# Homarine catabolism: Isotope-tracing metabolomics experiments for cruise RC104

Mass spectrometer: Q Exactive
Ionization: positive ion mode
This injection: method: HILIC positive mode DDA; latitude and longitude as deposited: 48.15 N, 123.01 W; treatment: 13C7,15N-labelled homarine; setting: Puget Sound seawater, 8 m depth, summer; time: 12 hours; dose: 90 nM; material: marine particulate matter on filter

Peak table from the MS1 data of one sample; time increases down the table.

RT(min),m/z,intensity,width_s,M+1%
24.58,870.7040,6.5e4,7,-
24.58,63.0087,5.4e4,12,-
24.59,740.7853,4.6e4,7,-
24.61,781.3042,6.6e4,12,-
24.64,235.8503,6.2e4,26,-
24.64,149.0234,4.9e4,11,-
24.64,312.9075,4.1e4,6,-
24.66,233.9906,5.9e4,9,-
24.66,63.1117,5.6e4,9,-
24.66,65.0135,5.2e4,8,-
24.66,507.3762,4.5e4,12,-
24.70,812.8050,6.7e4,12,-
24.72,835.7582,6.5e4,6,-
24.72,613.3404,6.0e4,5,-
24.72,106.0460,5.0e4,5,-
24.72,128.8183,4.2e4,11,-
24.73,447.3482,6.2e4,6,-
24.73,63.0087,3.2e4,3,-
24.75,546.7929,5.2e4,12,-
24.76,128.9209,6.0e4,7,-
24.76,234.8509,3.7e4,5,-
24.77,667.7926,6.8e4,8,-
24.79,117.1025,6.6e4,9,-
24.81,128.9341,4.6e4,5,-
24.84,677.8141,5.3e4,5,-
24.85,129.0572,6.9e4,27,-
24.88,630.3449,6.0e4,8,65
24.88,777.7974,5.9e4,4,-
24.88,861.7796,4.5e4,8,-
24.89,672.3358,6.0e4,9,-
